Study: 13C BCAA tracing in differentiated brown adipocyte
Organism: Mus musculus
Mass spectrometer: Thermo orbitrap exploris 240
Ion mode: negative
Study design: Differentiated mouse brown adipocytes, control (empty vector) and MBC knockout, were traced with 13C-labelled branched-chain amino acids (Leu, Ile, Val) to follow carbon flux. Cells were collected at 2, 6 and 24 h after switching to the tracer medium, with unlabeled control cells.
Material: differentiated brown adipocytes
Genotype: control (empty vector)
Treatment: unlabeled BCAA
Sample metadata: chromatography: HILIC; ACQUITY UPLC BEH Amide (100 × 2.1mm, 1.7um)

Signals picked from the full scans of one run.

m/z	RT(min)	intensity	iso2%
263.0126	6.26	2.1e5	-
410.9871	6.26	1.5e5	-
286.9738	6.26	1.4e5	-
204.9706	6.26	1.3e5	-
368.9764	6.26	1.1e5	-
101.9809	6.26	9.5e4	-
427.0184	6.26	9.4e4	-
466.9538	6.26	9.3e4	-
492.9905	6.26	8.4e4	-
246.9812	6.27	3.2e5	-
305.0232	6.27	2.5e5	-
181.0094	6.27	1.7e5	-
387.0258	6.27	1.6e5	-
108.0122	6.29	4.6e5	-
223.0281	6.29	2.4e5	-
354.0213	6.30	1.3e5	-
328.0223	6.30	9.3e4	-
163.0248	6.30	8.9e4	-
190.0155	6.32	1.0e6	5
306.0403	6.32	5.9e5	-
162.9823	6.32	2.9e5	-
148.0050	6.32	1.7e5	-
230.0081	6.32	1.3e5	-
187.0976	6.32	1.2e5	-
283.2029	6.32	1.1e5	-
336.9915	6.32	1.0e5	-
117.0194	6.33	1.1e6	-
361.1044	6.33	1.1e6	-
281.9778	6.33	1.0e6	-
254.9882	6.33	6.4e5	-
241.0100	6.33	5.9e5	-
124.0074	6.33	5.3e5	-
286.0604	6.33	4.4e5	-
119.0350	6.33	3.9e5	-
255.0091	6.33	3.9e5	-
295.0243	6.33	3.4e5	-
321.0174	6.33	3.4e5	-
452.0189	6.33	3.1e5	-
122.9758	6.33	3.1e5	-
240.0174	6.33	3.0e5	-
288.0760	6.33	2.8e5	-
279.0068	6.33	2.8e5	-
188.0023	6.33	2.7e5	-
154.0622	6.33	2.0e5	-
324.0249	6.33	1.9e5	-
137.9867	6.33	1.9e5	-
410.0081	6.33	1.8e5	-
153.9816	6.33	1.8e5	-
207.9377	6.33	1.5e5	-
165.0529	6.33	1.5e5	-
190.0371	6.33	1.4e5	-
292.1040	6.33	1.3e5	-
540.0842	6.33	1.3e5	-
282.9773	6.33	1.2e5	-
283.9743	6.33	1.1e5	-
292.0835	6.33	1.1e5	-
205.9895	6.33	1.1e5	-
425.9821	6.33	1.0e5	-
208.9850	6.33	1.0e5	-
165.9710	6.33	9.8e4	-
269.1872	6.33	8.2e4	-
208.9639	6.33	8.1e4	-
183.0636	6.33	8.0e4	-
138.0422	6.33	7.6e4	-
374.0936	6.34	1.1e6	-
518.1022	6.34	9.7e5	8
305.0451	6.34	4.3e5	-
150.0421	6.34	3.3e5	-
207.0636	6.34	2.6e5	-
272.0187	6.34	2.5e5	-
165.0193	6.34	1.7e5	-
311.0985	6.34	1.5e5	-
293.1760	6.34	1.3e5	-
403.0201	6.34	1.3e5	-
253.0388	6.34	9.5e4	-
330.0404	6.34	9.4e4	-
112.0153	6.34	8.6e4	-
118.0510	6.36	8.2e5	-
315.0809	6.36	4.8e5	-
194.9059	6.36	3.8e5	-
130.0510	6.36	2.3e5	-
235.9536	6.36	2.0e5	-
288.0618	6.36	1.6e5	-
312.0113	6.36	1.3e5	-
295.9800	6.36	1.1e5	-
203.0285	6.36	1.1e5	-
175.0612	6.36	1.1e5	-
278.0006	6.36	1.0e5	-
212.8348	6.36	9.7e4	-
398.1234	6.36	9.4e4	-
246.0592	6.36	9.2e4	-
377.9824	6.36	8.5e4	-
394.0139	6.36	7.7e4	-
240.0362	6.36	7.7e4	-
195.9059	6.36	7.7e4	-
123.9021	6.37	5.6e5	-
114.9363	6.37	3.8e5	-
125.9003	6.37	2.2e5	-
115.0037	6.37	1.4e5	-
132.8679	6.37	1.2e5	-
114.0197	6.37	1.0e5	-
127.8973	6.37	8.2e4	-
224.0227	6.38	1.1e6	-
246.9813	6.38	9.6e5	-
172.9579	6.38	9.4e5	-
94.9806	6.38	2.0e5	-
143.9914	6.40	8.5e5	-
194.9886	6.40	3.0e5	-
130.0622	6.41	1.1e6	-
844.9645	6.41	7.7e5	-
553.9881	6.41	7.4e5	-
171.0274	6.41	6.5e5	-
680.9582	6.41	6.0e5	-
580.0593	6.41	5.6e5	-
662.0620	6.41	4.9e5	-
710.4802	6.41	4.9e5	-
403.0000	6.41	4.0e5	-
239.0773	6.41	2.9e5	-
804.4636	6.41	2.0e5	-
82.0034	6.41	1.9e5	-
595.4925	6.41	1.8e5	-
627.9759	6.43	9.9e5	-
594.9900	6.43	7.9e5	-
586.9748	6.43	6.9e5	-
803.9637	6.43	5.5e5	-
833.4857	6.43	5.1e5	-
778.9922	6.43	4.9e5	-
76.2563	6.43	4.0e5	-
860.9956	6.43	3.5e5	-
485.0028	6.43	2.5e5	-
335.0342	6.43	2.3e5	-
478.9751	6.43	2.0e5	-
116.9725	6.43	2.0e5	-
740.9802	6.43	1.6e5	-
619.0198	6.44	1.1e6	-
750.9807	6.44	1.1e6	-
124.0016	6.44	1.0e6	-
739.5018	6.44	1.0e6	-
616.4968	6.44	1.0e6	-
203.0742	6.44	9.0e5	-
797.5438	6.44	8.8e5	-
645.5171	6.44	8.0e5	-
79.4496	6.44	8.0e5	-
203.0869	6.44	7.2e5	-
821.5047	6.44	6.8e5	-
838.5449	6.44	6.5e5	-
715.5398	6.44	6.3e5	-
792.4839	6.44	6.2e5	-
701.0228	6.44	5.6e5	-
669.4793	6.44	5.0e5	-
696.9891	6.44	4.8e5	-
604.5159	6.44	3.8e5	-
534.4934	6.44	3.6e5	-
96.7574	6.44	3.3e5	-
73.0004	6.44	2.9e5	-
320.9973	6.44	2.1e5	-
553.0118	6.46	9.7e5	-
780.5031	6.46	9.1e5	-
575.4954	6.46	8.8e5	-
873.9853	6.46	8.1e5	-
141.0112	6.46	7.7e5	-
879.5462	6.46	7.6e5	-
674.0372	6.46	5.2e5	-
635.9911	6.46	4.5e5	-
676.9933	6.46	4.4e5	-
885.9666	6.46	4.2e5	-
874.4877	6.46	4.1e5	-
751.4819	6.46	3.9e5	-
545.9728	6.46	3.6e5	-
658.9759	6.46	3.1e5	-
635.0148	6.46	2.9e5	-
822.9826	6.46	2.7e5	-
673.0284	6.46	2.1e5	-
614.9861	6.47	7.2e5	-
762.9612	6.47	5.5e5	-
512.9866	6.47	5.2e5	-
688.9738	6.47	4.9e5	-
587.4759	6.47	4.2e5	-
628.4775	6.47	3.8e5	-
647.9723	6.47	3.4e5	-
504.9708	6.47	3.2e5	-
331.0003	6.47	2.7e5	-
142.9962	6.47	2.6e5	-
721.9601	6.47	2.6e5	-
277.0542	6.47	2.4e5	-
413.0027	6.47	1.8e5	-
267.0909	6.47	1.4e5	-
122.0224	6.48	8.0e5	-
119.0170	6.48	7.9e5	-
532.9829	6.48	6.8e5	-
450.9797	6.48	5.8e5	-
304.0392	6.48	5.6e5	-
386.0418	6.48	4.5e5	-
598.9550	6.48	4.3e5	-
468.0450	6.48	4.0e5	-
606.9707	6.48	2.7e5	-
550.0487	6.48	1.5e5	-
134.0473	6.50	1.1e6	-
281.1079	6.50	1.0e6	-
155.0018	6.50	1.0e6	-
151.0612	6.50	9.9e5	-
74.0247	6.50	5.1e5	-
222.0361	6.50	4.6e5	-
368.9764	6.50	4.0e5	-
72.0091	6.50	4.0e5	-
114.9363	6.50	3.2e5	-
516.9516	6.50	3.2e5	-
150.0421	6.50	2.8e5	-
235.1817	6.50	2.7e5	-
116.0717	6.50	2.2e5	-
111.0201	6.50	1.9e5	-
524.9676	6.50	1.5e5	-
158.0434	6.51	2.9e5	-
125.9004	6.51	1.6e5	-
202.0334	6.51	1.5e5	-
622.9159	6.51	1.4e5	-
262.0286	6.51	1.2e5	-
125.8991	6.51	1.1e5	-
495.9464	6.51	1.1e5	-
270.9425	6.51	1.1e5	-
536.9483	6.51	9.8e4	-
638.9475	6.51	9.6e4	-
204.9706	6.53	3.3e5	-
540.9129	6.53	1.2e5	-
556.9444	6.53	1.1e5	-
220.1190	6.53	1.0e5	-
475.9502	6.53	9.1e4	-
286.9738	6.54	3.1e5	-
434.9484	6.54	2.4e5	-
521.1019	6.54	1.1e5	-
100.9856	6.54	9.4e4	-
165.0193	6.56	6.1e5	-
352.9450	6.56	1.5e5	-
286.0604	6.56	9.4e4	-
265.0831	6.58	4.1e5	-
172.9579	6.61	1.0e6	-
156.0278	6.62	6.8e5	-
117.0194	6.62	5.0e5	-
292.0163	6.62	2.8e5	-
114.9363	6.62	2.6e5	-
94.9806	6.62	2.5e5	-
309.0400	6.62	2.5e5	-
521.1018	6.62	1.7e5	-
154.9474	6.62	1.6e5	-
150.0421	6.62	1.6e5	-
247.9900	6.62	1.6e5	-
193.0354	6.62	1.5e5	-
196.9943	6.62	1.4e5	-
116.9345	6.62	1.2e5	-
232.9791	6.62	1.2e5	-
159.0023	6.62	1.1e5	-
207.0636	6.62	1.0e5	-
173.9574	6.62	9.4e4	-
112.0153	6.62	9.1e4	-
197.0429	6.62	9.0e4	-
135.0300	6.62	8.8e4	-
232.9247	6.62	8.4e4	-
215.0649	6.62	7.7e4	-
214.8330	6.62	7.6e4	-
235.9536	6.64	2.2e5	-
116.9286	6.64	2.2e5	-
398.1778	6.64	9.0e4	-
145.0136	6.65	4.2e5	-
239.0773	6.65	1.3e5	-
130.0874	6.65	1.1e5	-
302.0730	6.67	3.0e5	-
131.0462	6.67	1.2e5	-
166.9961	6.68	5.4e5	-
194.9059	6.68	5.1e5	-
248.9993	6.69	6.9e5	-
71.0503	6.69	6.6e5	-
356.9811	6.69	3.4e5	-
147.0185	6.69	3.3e5	-
335.0000	6.69	2.6e5	-
288.9919	6.69	2.4e5	-
229.9919	6.69	2.4e5	-
313.0179	6.69	2.3e5	-
145.0180	6.69	1.9e5	-
370.9945	6.69	1.9e5	-
99.0087	6.69	1.8e5	-
413.0052	6.69	1.7e5	-
145.0173	6.69	1.5e5	-
315.0809	6.69	1.5e5	-
227.9368	6.69	1.2e5	-
438.9845	6.69	1.2e5	-
344.9752	6.69	1.2e5	-
116.0435	6.69	1.1e5	-
436.9664	6.69	1.1e5	-
354.9632	6.69	9.8e4	-
518.9695	6.69	8.9e4	-
452.9978	6.69	8.7e4	-
331.0026	6.71	3.2e5	-
145.0107	6.71	1.5e5	-
495.0084	6.71	8.7e4	-
272.8833	6.71	7.9e4	-
335.0670	6.72	1.2e5	-
228.0643	6.72	8.5e4	-
313.9311	6.72	7.8e4	-
175.0248	6.72	7.6e4	-
99.0451	6.73	7.8e4	-
164.0387	6.75	2.4e5	-
246.0593	6.75	9.4e4	-
134.0472	6.76	1.3e5	-
169.0731	6.76	8.8e4	-
286.1022	6.77	2.0e5	-
308.0989	6.77	1.8e5	-
241.0930	6.77	1.4e5	-
112.9856	6.79	1.1e6	-
127.0513	6.79	8.4e5	-
155.0018	6.79	7.5e5	-
167.0438	6.79	5.9e5	-
161.0091	6.79	5.1e5	-
154.0622	6.79	3.0e5	-
387.1617	6.79	1.8e5	-
189.0881	6.79	1.1e5	-
109.0408	6.79	1.0e5	-
566.1416	6.79	8.2e4	-
102.0561	6.79	8.0e4	-
335.0475	6.79	8.0e4	-
229.0442	6.79	8.0e4	-
361.0735	6.79	7.7e4	-
291.1312	6.80	1.0e6	-
395.1157	6.80	6.0e5	-
649.2154	6.80	5.8e5	-
87.0087	6.80	4.6e5	-
319.0273	6.80	4.3e5	-
215.1401	6.80	4.0e5	-
335.0951	6.80	4.0e5	-
563.1674	6.80	3.5e5	-
128.0354	6.80	3.5e5	-
817.2666	6.80	2.6e5	-
503.1461	6.80	2.2e5	-
417.0978	6.80	2.0e5	-
477.1191	6.80	1.9e5	-
147.0661	6.80	1.9e5	-
497.1382	6.80	1.9e5	-
146.0589	6.80	1.6e5	-
329.0871	6.80	1.5e5	-
398.1539	6.80	1.5e5	-
125.0357	6.80	1.4e5	-
398.0903	6.80	1.2e5	-
731.2187	6.80	1.2e5	-
203.0204	6.80	1.1e5	-
665.1893	6.80	9.0e4	-
314.1103	6.80	8.8e4	-
671.1976	6.80	8.5e4	-
197.0068	6.82	2.0e5	-
283.0549	6.82	1.3e5	-
261.0729	6.82	1.2e5	-
357.0764	6.82	1.1e5	-
645.1705	6.82	1.0e5	-
559.1224	6.82	8.8e4	-
249.0469	6.83	5.2e5	-
309.0682	6.83	4.2e5	-
391.0707	6.83	1.7e5	-
289.0396	6.83	1.5e5	-
499.1012	6.83	1.2e5	-
272.0865	6.84	3.6e5	-
331.0501	6.84	2.1e5	-
179.0381	6.84	1.2e5	-
146.9660	6.86	7.5e5	-
278.0006	6.86	2.1e5	-
235.9536	6.86	1.5e5	-
186.0384	6.86	1.4e5	-
413.0528	6.86	1.2e5	-
473.0741	6.86	8.8e4	-
131.0463	6.87	3.7e5	-
218.0670	6.87	3.4e5	-
216.0238	6.87	1.2e5	-
299.0975	6.87	1.1e5	-
182.9968	6.88	1.6e5	-
213.0493	6.88	1.0e5	-
145.0507	6.90	2.4e5	-
247.0677	6.90	1.6e5	-
295.0429	6.91	4.4e5	10
203.0300	6.91	3.2e5	-
269.0020	6.91	3.1e5	-
205.0094	6.91	2.5e5	-
139.0377	6.91	2.4e5	-
137.0584	6.91	2.0e5	-
245.0020	6.91	1.3e5	-
214.0487	6.91	1.3e5	-
331.0720	6.91	1.2e5	-
244.9396	6.91	1.1e5	-
287.0126	6.91	1.0e5	-
146.9935	6.91	9.7e4	-
317.0248	6.93	1.3e5	-
73.0295	6.97	9.3e5	-
131.0350	6.97	2.2e5	-
104.0353	6.97	2.2e5	-
99.0087	6.97	2.1e5	-
221.0043	6.97	2.1e5	-
303.0076	6.97	8.0e4	-
201.9970	6.97	7.6e4	-
242.0800	6.99	4.1e5	-
253.0095	6.99	2.5e5	-
398.1192	6.99	1.8e5	-
324.0509	6.99	1.1e5	-
400.0988	6.99	1.0e5	-
480.1228	6.99	8.5e4	-
